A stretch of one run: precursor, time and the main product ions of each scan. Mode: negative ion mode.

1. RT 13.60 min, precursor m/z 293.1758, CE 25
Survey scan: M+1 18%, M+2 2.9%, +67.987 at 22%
ions <- data.frame(mz = c(293.177, 249.186, 236.105, 236.077, 221.154, 220.146, 208.065, 207.139, 193.159, 192.115),
  intensity = c(71, 15, 100, 2, 66, 17, 4, 2, 26, 2))

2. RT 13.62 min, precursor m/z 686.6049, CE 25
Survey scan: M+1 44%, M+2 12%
ions <- data.frame(mz = c(686.607, 656.334, 453.659, 361.800, 301.223, 194.020, 139.085, 86.971),
  intensity = c(100, 44, 49, 43, 65, 43, 41, 43))

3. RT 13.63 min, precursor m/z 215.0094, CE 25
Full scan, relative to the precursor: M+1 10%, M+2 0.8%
ions <- data.frame(mz = c(215.128, 215.009, 214.960),
  intensity = c(1, 100, 1))

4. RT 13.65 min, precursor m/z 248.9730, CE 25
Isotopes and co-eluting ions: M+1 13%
ions <- data.frame(mz = c(248.973, 154.973, 112.985),
  intensity = c(100, 1, 8))

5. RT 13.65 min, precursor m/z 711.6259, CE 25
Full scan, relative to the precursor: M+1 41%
ions <- data.frame(mz = c(665.628, 301.238, 301.206, 205.164, 149.118, 93.128),
  intensity = c(100, 14, 19, 13, 13, 12))

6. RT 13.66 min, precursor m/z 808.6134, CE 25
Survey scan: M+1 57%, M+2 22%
ions <- data.frame(mz = c(301.215, 158.975, 116.928, 116.920, 115.920, 112.985, 100.932),
  intensity = c(5, 85, 2, 2, 100, 2, 7))

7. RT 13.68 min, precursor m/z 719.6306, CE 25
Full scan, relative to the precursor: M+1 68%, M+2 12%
ions <- data.frame(mz = c(634.618, 358.848, 301.246, 301.210, 176.111, 129.058, 89.958, 84.008, 83.024),
  intensity = c(64, 9, 16, 30, 12, 12, 11, 100, 22))

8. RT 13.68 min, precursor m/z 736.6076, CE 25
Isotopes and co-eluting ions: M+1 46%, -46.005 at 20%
ions <- data.frame(mz = c(301.210, 115.919, 112.985, 89.023, 87.008),
  intensity = c(5, 2, 100, 4, 7))

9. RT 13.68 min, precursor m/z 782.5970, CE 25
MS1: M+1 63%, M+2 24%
ions <- data.frame(mz = c(714.505, 633.461, 532.214, 487.513, 303.231, 301.228, 279.233, 270.800, 255.232, 239.198, 178.173, 158.975, 115.920, 100.933, 99.925, 85.025),
  intensity = c(4, 3, 3, 3, 4, 9, 11, 3, 7, 2, 3, 76, 100, 11, 4, 3))

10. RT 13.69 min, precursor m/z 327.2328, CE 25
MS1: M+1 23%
ions <- data.frame(mz = c(327.228, 301.208, 283.243, 157.124, 75.008),
  intensity = c(100, 16, 56, 15, 25))

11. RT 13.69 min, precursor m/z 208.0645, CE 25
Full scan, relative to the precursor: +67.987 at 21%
ions <- data.frame(mz = c(208.064, 164.107, 122.024),
  intensity = c(100, 3, 2))

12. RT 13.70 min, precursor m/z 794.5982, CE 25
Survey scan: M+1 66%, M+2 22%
ions <- data.frame(mz = c(303.232, 301.226, 158.975, 116.928, 115.920, 100.933, 99.925),
  intensity = c(5, 3, 78, 2, 100, 9, 3))

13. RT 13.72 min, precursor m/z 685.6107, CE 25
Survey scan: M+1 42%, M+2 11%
ions <- data.frame(mz = c(467.986, 307.016, 301.203, 284.132, 209.210),
  intensity = c(99, 93, 85, 100, 88))

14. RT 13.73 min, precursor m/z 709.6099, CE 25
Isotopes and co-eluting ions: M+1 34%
ions <- data.frame(mz = c(663.637, 507.674, 496.521, 474.149, 409.834, 301.227, 168.051),
  intensity = c(75, 33, 30, 34, 29, 100, 38))

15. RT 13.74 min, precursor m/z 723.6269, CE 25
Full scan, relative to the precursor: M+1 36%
ions <- data.frame(mz = c(587.845, 545.117, 419.257, 303.232, 301.246, 301.210, 286.145, 283.264, 177.872, 155.116, 152.995, 145.002, 110.935, 87.007, 77.917),
  intensity = c(26, 27, 52, 45, 35, 67, 25, 100, 27, 23, 41, 24, 28, 35, 25))

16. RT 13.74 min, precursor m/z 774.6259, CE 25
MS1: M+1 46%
ions <- data.frame(mz = c(301.222, 139.006, 126.904, 112.985),
  intensity = c(2, 6, 5, 100))

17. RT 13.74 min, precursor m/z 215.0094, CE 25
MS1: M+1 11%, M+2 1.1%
ions <- data.frame(mz = c(215.127, 215.059, 215.048, 215.009),
  intensity = c(1, 1, 1, 100))

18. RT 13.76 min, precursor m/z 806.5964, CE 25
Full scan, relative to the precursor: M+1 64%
ions <- data.frame(mz = c(760.620, 746.570, 738.506, 628.535, 391.228, 382.924, 303.233, 301.221, 282.253, 281.248, 255.232, 158.975, 153.952, 144.991, 139.006, 115.920, 112.985),
  intensity = c(13, 14, 9, 8, 11, 8, 13, 28, 10, 14, 32, 80, 7, 10, 12, 100, 33))

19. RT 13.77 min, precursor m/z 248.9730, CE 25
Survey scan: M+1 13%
ions <- data.frame(mz = c(248.973, 154.973, 112.985),
  intensity = c(100, 2, 6))

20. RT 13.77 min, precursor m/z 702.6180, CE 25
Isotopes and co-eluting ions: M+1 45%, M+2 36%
ions <- data.frame(mz = c(702.616, 666.640, 474.348, 301.212, 279.959, 145.905, 95.076, 80.916, 78.918),
  intensity = c(100, 28, 17, 51, 15, 16, 16, 21, 38))

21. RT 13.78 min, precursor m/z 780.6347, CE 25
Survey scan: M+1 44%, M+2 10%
ions <- data.frame(mz = c(301.233, 158.975, 115.920, 112.985),
  intensity = c(3, 6, 8, 100))

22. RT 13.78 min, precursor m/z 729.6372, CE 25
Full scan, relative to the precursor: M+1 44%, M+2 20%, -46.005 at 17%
ions <- data.frame(mz = c(725.140, 713.976, 642.007, 632.511, 601.277, 301.240, 301.207, 144.907),
  intensity = c(66, 56, 60, 60, 66, 87, 100, 77))

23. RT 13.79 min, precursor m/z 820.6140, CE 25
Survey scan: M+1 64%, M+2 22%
ions <- data.frame(mz = c(308.827, 301.237, 279.231, 270.290, 255.233, 158.975, 137.083, 115.920, 100.932, 99.924),
  intensity = c(2, 4, 2, 2, 2, 78, 2, 100, 10, 3))

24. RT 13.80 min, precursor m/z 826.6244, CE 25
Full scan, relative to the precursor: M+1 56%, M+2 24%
ions <- data.frame(mz = c(766.540, 480.306, 303.233, 301.225, 279.232, 259.243, 255.233, 158.975, 116.928, 115.920, 100.932, 99.925),
  intensity = c(38, 5, 49, 8, 6, 2, 19, 88, 3, 100, 9, 3))

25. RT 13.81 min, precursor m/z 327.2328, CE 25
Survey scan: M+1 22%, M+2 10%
ions <- data.frame(mz = c(301.207, 292.766, 283.243, 269.212, 266.981, 99.914, 75.008),
  intensity = c(30, 31, 100, 40, 29, 27, 39))

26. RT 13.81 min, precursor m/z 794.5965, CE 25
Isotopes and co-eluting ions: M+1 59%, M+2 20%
ions <- data.frame(mz = c(779.601, 158.975, 116.927, 115.920, 100.933, 99.925),
  intensity = c(3, 73, 2, 100, 9, 3))

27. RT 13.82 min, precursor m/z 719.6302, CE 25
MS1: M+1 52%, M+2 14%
ions <- data.frame(mz = c(634.612, 378.373, 301.202, 245.004, 84.008, 83.024, 82.953),
  intensity = c(33, 7, 8, 4, 100, 23, 6))

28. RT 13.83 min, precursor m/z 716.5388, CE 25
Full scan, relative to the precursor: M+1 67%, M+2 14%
ions <- data.frame(mz = c(716.537, 229.145, 80.916, 78.918),
  intensity = c(4, 2, 100, 12))

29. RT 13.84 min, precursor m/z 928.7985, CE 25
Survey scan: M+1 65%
ions <- data.frame(mz = c(848.855, 800.661, 460.713, 453.309, 297.038, 293.176, 293.139, 236.105, 221.177, 221.154, 220.146, 175.894, 112.984),
  intensity = c(3, 6, 3, 3, 4, 89, 6, 100, 6, 65, 10, 3, 14))

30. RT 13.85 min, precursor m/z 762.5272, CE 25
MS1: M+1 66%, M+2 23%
ions <- data.frame(mz = c(452.277, 327.232, 301.239, 301.201, 283.243, 255.233, 127.039, 126.904, 112.984),
  intensity = c(5, 25, 3, 3, 11, 19, 2, 100, 3))

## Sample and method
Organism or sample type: Mus musculus
Acquired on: Thermo Q Exactive Plus Orbitrap
Treatment: 24 h fasting, no NAC
Method: negative mode, reversed phase C18
Genotype: wild type
Material: liver
Sample: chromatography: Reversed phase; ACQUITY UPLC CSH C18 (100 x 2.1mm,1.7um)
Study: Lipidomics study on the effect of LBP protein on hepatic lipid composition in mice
